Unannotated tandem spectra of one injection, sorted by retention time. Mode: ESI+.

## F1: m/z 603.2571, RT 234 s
> 595.699   4
> 549.304   4
> 540.316   4
> 482.161   4
> 469.782   5
> 449.183   4
> 367.147   5
> 366.139   28
> 365.134   100
> 269.164   4
> 261.108   24
> 254.144   5
> 205.988   4
> 147.081   4
> 146.991   4
> 133.088   4
> 123.082   4
> 105.035   4

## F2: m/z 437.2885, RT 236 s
> 437.285   100
> 435.272   19
> 435.240   17
> 434.256   9
> 432.052   8
> 410.117   10
> 386.226   10
> 348.109   8
> 333.153   8
> 279.161   9
> 269.115   8
> 235.098   8
> 209.078   8
> 207.185   7
> 181.083   7
> 135.077   7
> 111.966   10
> 107.048   8

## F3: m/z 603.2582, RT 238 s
> 601.184   3
> 547.344   3
> 516.321   3
> 481.171   3
> 434.684   3
> 404.240   3
> 367.139   5
> 366.140   30
> 365.134   100
> 358.207   3
> 318.981   4
> 312.191   3
> 278.968   3
> 262.120   3
> 261.109   20
> 255.141   3
> 196.027   3
> 84.085   4

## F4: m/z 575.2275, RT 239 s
> 457.182   5
> 390.139   5
> 359.096   6
> 340.071   12
> 339.193   6
> 339.108   5
> 338.105   23
> 337.103   100
> 335.312   6
> 335.141   6
> 262.112   5
> 261.106   32
> 248.170   5
> 234.998   5
> 215.024   7
> 197.008   7
> 129.068   6
> 97.070   6

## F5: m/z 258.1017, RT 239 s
> 258.100   32
> 240.131   7
> 239.126   33
> 215.023   2
> 209.068   1
> 198.016   2
> 197.010   5
> 191.061   1
> 178.996   2
> 165.081   2
> 164.077   12
> 163.074   100
> 160.989   5
> 151.031   1
> 123.041   1
> 117.089   2
> 106.035   6
> 105.033   59

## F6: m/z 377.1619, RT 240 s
> 375.211   9
> 354.181   5
> 295.079   11
> 260.099   5
> 259.103   10
> 258.100   100
> 236.084   5
> 233.145   4
> 215.024   6
> 191.061   7
> 171.103   7
> 163.076   9
> 141.114   8
> 138.067   5
> 123.083   4
> 115.073   4
> 106.036   4
> 105.034   5

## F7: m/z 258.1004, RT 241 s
> 258.100   23
> 245.066   5
> 240.130   13
> 239.127   58
> 234.106   5
> 227.094   6
> 225.145   7
> 211.027   8
> 185.127   4
> 164.077   16
> 163.074   100
> 158.145   4
> 156.112   4
> 145.102   4
> 117.088   8
> 111.069   5
> 106.037   7
> 105.034   54

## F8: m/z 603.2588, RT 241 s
> 601.327   4
> 567.310   5
> 552.660   4
> 407.208   3
> 367.211   4
> 366.136   20
> 365.186   7
> 365.136   100
> 326.197   3
> 289.834   3
> 261.108   22
> 229.930   4
> 212.128   4
> 163.078   4
> 161.059   4
> 125.095   3
> 117.066   4
> 101.058   3

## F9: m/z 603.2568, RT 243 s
> 511.306   4
> 510.281   4
> 463.268   4
> 457.182   3
> 377.925   4
> 368.148   5
> 367.205   6
> 367.134   6
> 366.137   23
> 365.135   100
> 345.151   4
> 333.161   3
> 262.112   4
> 261.108   37
> 143.114   5
> 134.085   4
> 117.072   3
> 105.068   6

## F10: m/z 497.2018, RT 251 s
> 497.195   33
> 495.318   13
> 464.304   8
> 445.291   9
> 437.129   9
> 404.756   8
> 271.121   8
> 262.111   18
> 261.108   100
> 225.112   8
> 179.034   10
> 174.073   11
> 161.031   8
> 143.102   15
> 130.028   8
> 121.105   8
> 110.977   9
> 103.052   9

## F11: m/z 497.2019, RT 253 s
> 497.196   86
> 495.264   11
> 494.261   9
> 476.329   8
> 441.295   9
> 438.186   9
> 437.179   15
> 435.211   9
> 313.068   8
> 295.022   8
> 262.106   10
> 261.108   100
> 260.095   25
> 259.093   82
> 149.110   8
> 120.079   9
> 117.072   7
> 96.051   11

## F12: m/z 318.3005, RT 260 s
> 318.298   100
> 278.172   6
> 263.205   7
> 259.095   10
> 254.125   7
> 239.164   6
> 235.132   7
> 213.110   6
> 191.108   6
> 178.097   11
> 177.091   10
> 150.060   10
> 149.058   18
> 148.090   7
> 145.081   6
> 141.092   6
> 135.082   7
> 105.035   9

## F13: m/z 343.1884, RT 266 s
> 343.186   20
> 341.276   10
> 327.214   6
> 323.192   5
> 291.199   6
> 289.171   6
> 243.099   35
> 187.033   8
> 169.026   5
> 164.077   7
> 163.074   100
> 155.107   6
> 144.012   4
> 143.008   8
> 133.102   4
> 124.999   4
> 105.032   45
> 98.984   18

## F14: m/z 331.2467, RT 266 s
> 323.145   9
> 313.216   9
> 295.222   15
> 295.178   12
> 293.210   14
> 277.216   15
> 196.102   10
> 192.045   8
> 189.127   11
> 187.011   9
> 185.132   10
> 183.140   8
> 180.068   12
> 173.120   9
> 150.062   16
> 149.058   100
> 106.041   12
> 105.032   41

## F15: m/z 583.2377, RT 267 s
> 583.236   100
> 581.250   8
> 580.353   10
> 469.248   7
> 301.836   7
> 281.158   7
> 267.156   8
> 265.167   10
> 260.095   10
> 238.160   7
> 229.002   7
> 221.143   13
> 221.119   8
> 177.111   20
> 155.085   10
> 146.091   9
> 143.084   16
> 124.080   7

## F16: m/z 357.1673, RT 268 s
> 334.741   7
> 313.219   8
> 295.183   10
> 293.072   7
> 292.936   7
> 267.061   12
> 257.079   21
> 180.116   8
> 175.991   8
> 171.102   7
> 163.075   100
> 160.103   10
> 156.992   10
> 151.075   7
> 123.046   8
> 105.070   8
> 105.032   19
> 101.094   8

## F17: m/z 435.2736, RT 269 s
> 435.269   100
> 433.256   37
> 433.215   12
> 420.257   6
> 418.283   6
> 415.240   8
> 413.810   6
> 413.393   6
> 405.096   6
> 401.214   7
> 399.243   8
> 373.175   6
> 313.105   6
> 223.137   7
> 219.066   6
> 211.089   6
> 183.099   7
> 125.024   6

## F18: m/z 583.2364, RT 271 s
> 583.235   100
> 581.366   13
> 581.351   13
> 581.330   10
> 580.349   12
> 571.247   10
> 569.320   8
> 523.208   11
> 404.172   6
> 381.163   9
> 333.255   7
> 267.155   10
> 247.122   7
> 200.163   7
> 171.104   6
> 149.095   9
> 149.063   6
> 95.050   10

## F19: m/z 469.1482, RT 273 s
> 469.145   100
> 467.258   3
> 466.247   1
> 455.214   2
> 453.257   2
> 435.284   2
> 411.282   1
> 403.293   1
> 397.192   1
> 308.738   2
> 281.174   2
> 261.111   3
> 250.181   1
> 223.081   2
> 188.109   2
> 170.130   2
> 167.035   2
> 133.102   1

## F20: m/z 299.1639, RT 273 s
> 261.148   5
> 257.247   8
> 245.150   5
> 242.122   6
> 241.232   13
> 240.230   100
> 237.136   5
> 230.065   6
> 215.094   5
> 177.090   11
> 163.076   5
> 153.125   6
> 121.100   5
> 112.083   5
> 109.098   6
> 107.048   8
> 106.941   5
> 105.032   9

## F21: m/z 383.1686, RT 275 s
> 383.168   100
> 381.229   17
> 381.195   10
> 363.271   10
> 323.148   22
> 263.126   8
> 249.182   8
> 247.147   9
> 223.116   9
> 223.090   9
> 195.079   8
> 180.055   8
> 175.099   8
> 152.116   8
> 129.062   8
> 125.057   9
> 125.004   8
> 117.037   8

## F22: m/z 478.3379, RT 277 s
> 478.336   100
> 476.321   6
> 475.262   7
> 460.314   6
> 443.311   5
> 380.205   6
> 370.147   5
> 335.192   6
> 316.283   42
> 291.203   6
> 290.125   6
> 283.165   5
> 281.051   5
> 239.124   7
> 223.063   5
> 215.100   5
> 147.118   7
> 89.069   7

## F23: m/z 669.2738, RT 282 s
> 669.271   100
> 667.348   14
> 667.290   6
> 667.250   8
> 609.256   8
> 547.614   6
> 525.993   6
> 429.185   9
> 399.482   5
> 365.133   6
> 353.072   5
> 344.221   6
> 271.177   6
> 207.058   7
> 169.103   14
> 143.084   8
> 133.063   10
> 102.007   6

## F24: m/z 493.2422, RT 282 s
> 493.238   100
> 491.268   9
> 391.287   6
> 363.248   5
> 352.192   7
> 349.179   6
> 322.170   5
> 313.170   5
> 260.131   5
> 250.141   5
> 227.057   5
> 215.094   5
> 206.108   5
> 205.013   6
> 201.126   6
> 151.077   5
> 133.063   5
> 127.071   5

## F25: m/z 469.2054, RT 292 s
> 469.204   100
> 467.259   16
> 409.181   19
> 377.247   6
> 349.160   10
> 321.250   6
> 299.121   8
> 233.083   9
> 209.149   7
> 193.129   6
> 187.117   6
> 160.988   6
> 157.089   7
> 136.066   6
> 132.028   7
> 129.066   9
> 119.083   8
> 105.071   10

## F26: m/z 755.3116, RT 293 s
> 755.307   100
> 669.346   10
> 632.380   9
> 594.211   9
> 515.802   10
> 366.147   9
> 365.133   18
> 353.908   9
> 346.223   9
> 325.196   9
> 306.176   8
> 213.125   8
> 211.141   9
> 195.113   18
> 153.077   9
> 144.058   8
> 131.083   13
> 125.093   10

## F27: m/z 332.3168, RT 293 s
> 332.314   65
> 326.176   6
> 323.714   6
> 279.236   7
> 270.276   11
> 234.239   6
> 209.190   6
> 201.047   7
> 193.121   6
> 176.990   6
> 155.107   6
> 152.153   6
> 152.067   6
> 150.063   10
> 149.059   100
> 109.100   7
> 105.033   20
> 98.985   9

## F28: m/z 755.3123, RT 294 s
> 755.310   100
> 753.495   9
> 753.434   9
> 651.550   6
> 516.231   8
> 515.215   9
> 376.153   6
> 353.187   5
> 253.156   6
> 195.118   15
> 179.088   5
> 169.103   8
> 167.108   5
> 151.113   5
> 131.088   5
> 119.089   8
> 95.083   5
> 93.072   5

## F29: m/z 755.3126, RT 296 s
> 755.308   100
> 752.449   8
> 696.328   7
> 515.216   8
> 435.120   7
> 431.255   7
> 404.664   7
> 314.967   7
> 253.156   19
> 251.138   7
> 195.120   10
> 193.099   8
> 169.094   10
> 167.081   9
> 131.086   7
> 129.071   7
> 125.095   9
> 121.063   10

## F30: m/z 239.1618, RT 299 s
> 239.160   100
> 231.978   5
> 229.091   7
> 224.169   5
> 199.135   5
> 195.101   5
> 193.129   5
> 189.171   5
> 186.102   6
> 176.965   6
> 175.085   5
> 175.037   6
> 164.080   9
> 163.075   37
> 133.109   5
> 123.040   5
> 111.042   6
> 105.033   24

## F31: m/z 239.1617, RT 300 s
> 239.162   100
> 237.196   7
> 237.170   6
> 229.083   6
> 221.143   6
> 215.060   7
> 201.084   6
> 168.981   7
> 164.078   25
> 163.074   86
> 153.017   7
> 145.102   8
> 137.132   6
> 117.089   7
> 109.100   8
> 106.035   5
> 105.033   48
> 95.085   8

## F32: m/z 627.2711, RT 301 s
> 627.263   100
> 625.382   14
> 471.197   11
> 457.174   13
> 403.245   12
> 283.081   15
> 251.164   13
> 245.068   18
> 233.048   13
> 231.052   15
> 228.121   11
> 227.123   16
> 227.058   14
> 213.042   13
> 209.048   16
> 177.087   17
> 165.093   11
> 136.124   12

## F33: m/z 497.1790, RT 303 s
> 497.177   100
> 463.297   2
> 455.148   2
> 445.277   2
> 425.240   2
> 381.085   2
> 376.219   2
> 365.133   2
> 237.148   2
> 233.075   3
> 217.073   2
> 203.147   2
> 195.115   2
> 159.032   2
> 154.076   2
> 150.063   2
> 125.057   2
> 95.052   2

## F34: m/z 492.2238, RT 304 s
> 475.185   14
> 349.167   11
> 342.101   14
> 341.100   68
> 335.189   10
> 325.229   10
> 283.084   10
> 268.909   10
> 265.107   26
> 249.114   11
> 227.058   10
> 208.995   10
> 193.084   39
> 193.046   11
> 149.058   100
> 149.023   19
> 117.091   24
> 105.033   53

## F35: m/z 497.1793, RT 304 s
> 497.177   100
> 495.283   2
> 487.823   1
> 484.154   2
> 479.338   2
> 463.260   1
> 445.294   2
> 404.212   1
> 381.222   2
> 341.119   2
> 294.128   1
> 263.154   1
> 261.106   4
> 254.140   1
> 210.051   1
> 183.136   1
> 183.095   1
> 91.059   2

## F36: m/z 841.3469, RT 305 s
> 841.344   100
> 782.335   8
> 691.238   7
> 602.262   8
> 524.299   7
> 481.218   9
> 237.159   10
> 221.130   11
> 212.122   8
> 183.141   7
> 179.081   11
> 167.081   8
> 155.082   13
> 123.082   10
> 119.083   13
> 117.068   15
> 95.050   7
> 93.068   8

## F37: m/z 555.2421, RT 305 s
> 555.239   100
> 553.218   5
> 537.344   5
> 505.317   4
> 442.274   4
> 381.221   5
> 369.264   6
> 365.231   5
> 337.103   7
> 293.206   5
> 274.220   4
> 246.934   4
> 245.134   9
> 239.161   5
> 207.139   4
> 173.133   6
> 145.100   7
> 115.052   8

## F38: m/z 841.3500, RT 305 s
> 841.348   100
> 837.384   8
> 700.328   9
> 577.365   8
> 481.213   10
> 425.252   12
> 422.205   10
> 383.169   8
> 311.248   8
> 225.170   8
> 219.116   15
> 169.096   15
> 167.088   9
> 131.086   8
> 128.065   8
> 126.098   8
> 115.054   12
> 91.057   10

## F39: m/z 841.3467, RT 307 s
> 841.345   100
> 701.336   9
> 602.268   6
> 601.262   9
> 580.718   7
> 542.235   7
> 541.234   7
> 499.257   9
> 481.223   9
> 422.212   7
> 279.168   9
> 193.103   9
> 165.077   7
> 155.086   8
> 129.073   6
> 121.070   6
> 111.082   7
> 91.053   8

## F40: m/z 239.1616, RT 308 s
> 239.160   100
> 237.183   12
> 223.170   11
> 201.154   7
> 200.056   9
> 186.105   7
> 174.087   7
> 164.075   11
> 163.106   13
> 163.075   61
> 158.949   7
> 151.005   7
> 137.048   9
> 124.116   8
> 123.077   8
> 106.036   13
> 105.033   32
> 97.104   8

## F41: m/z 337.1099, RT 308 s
> 335.215   100
> 335.177   55
> 323.217   29
> 320.207   36
> 311.136   33
> 311.045   41
> 289.215   30
> 263.183   34
> 245.091   32
> 241.111   32
> 240.152   29
> 229.156   38
> 224.997   37
> 179.175   33
> 163.111   30
> 145.100   33
> 141.071   29
> 119.087   29

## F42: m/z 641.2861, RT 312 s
> 641.283   100
> 639.333   16
> 638.321   12
> 587.354   12
> 475.267   12
> 457.267   10
> 337.107   15
> 316.189   10
> 304.186   10
> 301.089   14
> 266.132   10
> 263.074   29
> 245.070   15
> 241.076   14
> 233.161   11
> 227.129   12
> 227.060   30
> 125.062   10

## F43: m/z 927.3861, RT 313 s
> 927.381   100
> 924.998   14
> 924.013   32
> 923.008   54
> 807.320   9
> 790.991   11
> 789.987   9
> 627.273   10
> 545.967   8
> 543.954   9
> 507.231   9
> 447.225   8
> 321.927   12
> 305.192   13
> 221.133   7
> 179.085   7
> 131.087   8
> 91.055   9

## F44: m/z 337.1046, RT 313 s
> 337.103   100
> 335.218   47
> 318.221   3
> 278.152   3
> 275.199   4
> 259.160   3
> 248.151   3
> 239.176   4
> 232.111   3
> 227.057   3
> 185.113   3
> 179.002   3
> 165.065   3
> 159.119   4
> 126.098   3
> 123.044   4
> 121.102   3
> 110.105   3

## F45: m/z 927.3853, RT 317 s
> 927.381   100
> 925.020   13
> 924.016   27
> 923.008   84
> 922.007   10
> 790.991   21
> 689.297   10
> 628.269   12
> 627.269   12
> 565.954   10
> 453.945   17
> 365.210   10
> 319.938   11
> 305.185   10
> 263.175   10
> 221.130   23
> 147.078   16
> 143.086   15

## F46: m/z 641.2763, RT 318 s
> 641.276   100
> 639.319   10
> 638.369   10
> 638.318   13
> 637.323   9
> 360.223   8
> 351.701   8
> 337.105   11
> 329.170   11
> 309.840   8
> 260.166   10
> 249.088   7
> 243.038   7
> 199.146   14
> 149.064   8
> 143.081   7
> 129.068   11
> 115.055   9

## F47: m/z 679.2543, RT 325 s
> 669.346   3
> 413.248   3
> 367.142   5
> 366.136   36
> 365.224   4
> 365.134   100
> 339.108   4
> 338.109   10
> 337.102   52
> 335.105   3
> 245.826   3
> 210.146   3
> 209.136   4
> 202.123   3
> 149.056   3
> 143.081   3
> 111.086   3
> 109.065   3

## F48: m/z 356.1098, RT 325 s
> 356.107   18
> 340.254   3
> 338.140   3
> 329.051   3
> 323.220   3
> 311.069   3
> 303.992   3
> 281.161   3
> 267.057   4
> 240.038   3
> 215.019   4
> 192.130   3
> 163.074   4
> 149.058   100
> 129.062   3
> 125.096   4
> 113.056   3
> 105.033   24

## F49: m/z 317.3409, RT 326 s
> 278.172   2
> 252.258   2
> 245.223   3
> 225.185   2
> 189.163   2
> 179.101   2
> 178.090   2
> 177.087   2
> 153.128   2
> 151.112   2
> 151.063   5
> 150.061   16
> 149.058   100
> 147.118   2
> 137.095   2
> 118.996   2
> 109.063   2
> 105.032   36

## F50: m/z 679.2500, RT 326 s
> 677.388   10
> 574.111   4
> 368.191   3
> 367.139   6
> 366.192   4
> 366.139   41
> 365.135   100
> 364.227   3
> 363.188   5
> 339.111   6
> 338.106   26
> 337.201   3
> 337.103   61
> 287.126   3
> 241.108   4
> 151.061   3
> 143.152   3
> 111.044   4

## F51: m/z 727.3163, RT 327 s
> 727.312   100
> 725.427   8
> 724.391   5
> 709.413   7
> 647.311   7
> 411.239   13
> 410.875   7
> 401.212   6
> 373.227   6
> 337.094   9
> 225.167   6
> 211.144   6
> 185.129   6
> 156.087   7
> 155.084   10
> 141.071   6
> 119.084   8
> 91.051   5

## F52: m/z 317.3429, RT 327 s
> 315.347   4
> 281.246   7
> 263.235   10
> 245.223   6
> 217.190   4
> 211.097   4
> 177.090   13
> 167.143   5
> 165.125   4
> 151.111   8
> 151.066   5
> 150.062   25
> 149.058   100
> 147.116   5
> 121.099   4
> 111.112   5
> 105.033   45
> 97.099   4

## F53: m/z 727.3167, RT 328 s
> 727.313   100
> 724.651   9
> 427.206   13
> 365.210   9
> 337.106   13
> 311.217   10
> 285.142   12
> 245.073   9
> 243.122   9
> 225.161   18
> 184.076   9
> 171.104   10
> 167.109   8
> 155.125   10
> 153.093   9
> 111.078   9
> 109.065   8
> 95.085   8

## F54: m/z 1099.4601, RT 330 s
> 1099.455   100
> 1096.507   10
> 1095.498   8
> 1039.428   8
> 1018.469   8
> 980.417   8
> 979.416   7
> 919.376   15
> 859.359   15
> 799.348   13
> 619.294   11
> 285.162   8
> 247.145   8
> 221.130   8
> 219.111   9
> 215.115   11
> 169.099   8
> 133.100   9

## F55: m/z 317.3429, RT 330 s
> 298.310   4
> 297.306   6
> 264.203   5
> 235.056   4
> 214.148   4
> 211.003   4
> 177.089   11
> 175.143   4
> 173.115   4
> 167.112   4
> 150.062   19
> 149.059   100
> 141.163   5
> 120.094   5
> 115.990   4
> 106.037   15
> 105.033   27
> 85.870   4

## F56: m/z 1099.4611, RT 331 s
> 1099.455   100
> 1095.501   29
> 1094.497   9
> 980.412   9
> 979.425   16
> 919.404   10
> 859.378   9
> 801.365   11
> 800.361   8
> 799.357   15
> 740.322   18
> 739.334   15
> 680.308   9
> 679.314   9
> 417.241   9
> 357.217   9
> 221.127   8
> 219.118   9

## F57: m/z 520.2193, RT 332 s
> 517.262   6
> 503.176   7
> 480.988   5
> 337.124   20
> 325.125   7
> 323.149   7
> 295.149   6
> 294.103   6
> 293.100   39
> 263.176   7
> 193.083   26
> 184.070   11
> 163.072   8
> 150.062   20
> 149.059   100
> 125.001   10
> 111.040   11
> 105.032   20

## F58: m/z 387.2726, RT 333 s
> 387.270   100
> 385.339   6
> 369.267   9
> 367.342   7
> 367.304   8
> 359.133   11
> 342.130   8
> 341.128   12
> 324.117   9
> 323.117   7
> 296.147   7
> 172.941   6
> 136.919   8
> 130.048   7
> 125.097   6
> 123.075   6
> 121.100   6
> 111.115   7

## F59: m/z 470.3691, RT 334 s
> 470.367   64
> 455.346   27
> 454.343   25
> 453.341   100
> 409.318   13
> 378.161   8
> 365.280   11
> 328.205   8
> 327.201   29
> 312.161   8
> 304.245   11
> 296.150   9
> 259.227   14
> 215.199   41
> 177.108   12
> 171.176   10
> 133.085   24
> 125.095   8

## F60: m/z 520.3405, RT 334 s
> 520.345   100
> 483.326   7
> 337.121   12
> 314.216   8
> 293.106   8
> 253.149   8
> 231.034   7
> 227.130   10
> 221.119   15
> 207.063   11
> 184.072   47
> 164.075   8
> 163.073   18
> 149.090   7
> 133.100   8
> 125.002   12
> 105.031   10
> 95.050   7

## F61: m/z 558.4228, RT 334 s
> 558.418   100
> 543.397   6
> 542.395   17
> 541.392   50
> 523.347   7
> 415.258   6
> 357.229   4
> 353.216   4
> 309.190   6
> 265.161   4
> 259.225   6
> 227.128   4
> 221.137   11
> 215.199   14
> 177.113   11
> 133.084   19
> 131.067   4
> 125.093   6

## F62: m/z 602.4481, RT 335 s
> 602.447   100
> 587.428   9
> 586.427   22
> 585.420   26
> 569.332   11
> 459.275   12
> 426.253   7
> 415.226   7
> 399.241   13
> 397.227   7
> 365.133   13
> 353.214   7
> 227.125   17
> 215.198   15
> 177.112   7
> 161.117   9
> 133.083   11
> 91.053   8

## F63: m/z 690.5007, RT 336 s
> 690.495   100
> 687.368   8
> 673.468   20
> 653.387   7
> 500.298   6
> 477.562   6
> 433.214   6
> 415.660   8
> 362.165   6
> 337.105   14
> 215.197   6
> 185.093   6
> 184.095   6
> 177.107   6
> 133.086   6
> 131.092   6
> 111.117   6
> 99.043   6

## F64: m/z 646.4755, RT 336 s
> 646.472   100
> 630.439   16
> 629.445   38
> 443.265   11
> 404.264   11
> 399.239   11
> 368.672   11
> 365.290   17
> 365.126   16
> 337.101   71
> 335.218   17
> 333.211   14
> 259.222   17
> 218.088   11
> 209.147   11
> 149.058   14
> 144.070   11
> 95.083   11

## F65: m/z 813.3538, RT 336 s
> 813.351   100
> 811.404   12
> 810.424   12
> 732.374   12
> 513.226   10
> 454.232   10
> 396.198   9
> 393.199   9
> 311.203   15
> 307.196   13
> 277.102   13
> 251.173   11
> 175.045   10
> 155.084   23
> 145.102   21
> 129.075   9
> 119.085   9
> 105.069   13

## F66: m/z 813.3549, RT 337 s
> 813.351   100
> 810.469   10
> 732.342   10
> 491.258   9
> 479.315   9
> 453.218   16
> 251.181   17
> 223.147   9
> 207.119   12
> 195.116   9
> 171.114   11
> 170.114   9
> 155.083   11
> 143.084   9
> 141.072   19
> 137.095   16
> 117.068   12
> 91.054   12

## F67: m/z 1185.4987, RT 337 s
> 1185.492   100
> 1182.565   13
> 1181.541   10
> 1126.461   12
> 1125.468   14
> 1066.455   17
> 1065.455   21
> 1006.437   12
> 1005.431   32
> 946.403   14
> 945.407   19
> 885.373   17
> 826.372   10
> 825.375   20
> 645.300   11
> 419.255   11
> 283.139   11
> 245.141   13

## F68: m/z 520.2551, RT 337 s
> 517.306   13
> 498.500   15
> 483.293   13
> 384.294   11
> 369.127   29
> 361.243   11
> 349.155   11
> 333.164   11
> 323.147   17
> 312.154   11
> 297.987   10
> 265.095   16
> 222.127   15
> 221.114   25
> 164.079   16
> 163.075   100
> 117.089   19
> 105.033   20

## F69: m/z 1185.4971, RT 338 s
> 1185.491   100
> 1183.542   8
> 1181.540   20
> 1126.472   9
> 1125.464   8
> 1067.449   8
> 1005.434   17
> 945.405   16
> 885.379   23
> 825.353   15
> 766.346   9
> 765.340   9
> 705.321   8
> 503.284   8
> 383.240   17
> 329.184   9
> 325.196   8
> 179.088   10

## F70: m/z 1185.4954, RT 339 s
> 1185.493   100
> 1182.542   15
> 1181.543   24
> 1126.499   15
> 1065.450   13
> 946.398   15
> 945.411   29
> 886.392   14
> 885.387   18
> 826.373   11
> 825.358   13
> 766.334   11
> 765.353   14
> 705.312   14
> 504.285   13
> 503.276   13
> 243.123   12
> 205.101   20

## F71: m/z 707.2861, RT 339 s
> 697.032   12
> 676.432   11
> 598.337   11
> 555.278   11
> 497.283   12
> 491.240   12
> 406.105   10
> 366.135   34
> 365.135   100
> 283.161   12
> 250.150   10
> 227.066   10
> 217.102   10
> 217.058   10
> 197.134   11
> 195.110   10
> 149.059   12
> 129.068   10

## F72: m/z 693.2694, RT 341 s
> 691.300   10
> 690.404   8
> 590.094   7
> 517.628   6
> 494.307   6
> 487.296   8
> 420.685   6
> 410.162   6
> 366.138   18
> 365.134   82
> 353.125   9
> 352.124   20
> 351.120   100
> 337.102   7
> 317.215   6
> 261.219   7
> 261.106   7
> 168.103   9

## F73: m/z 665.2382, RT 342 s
> 663.326   11
> 455.275   6
> 391.243   6
> 366.141   7
> 365.128   8
> 352.121   21
> 351.216   10
> 351.118   100
> 339.103   6
> 338.107   12
> 337.719   6
> 337.102   85
> 249.114   6
> 212.139   6
> 207.139   6
> 141.111   7
> 129.066   6
> 99.041   5

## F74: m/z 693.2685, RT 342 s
> 691.445   13
> 477.267   9
> 379.248   10
> 366.137   11
> 365.134   100
> 365.094   8
> 352.121   26
> 351.118   76
> 277.148   8
> 265.144   9
> 263.082   8
> 192.130   8
> 187.112   7
> 173.060   9
> 155.147   7
> 150.104   7
> 145.097   7
> 129.068   8

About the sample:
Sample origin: Homo sapiens
Instrument: maXis
Sample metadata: material: skin swab
Study: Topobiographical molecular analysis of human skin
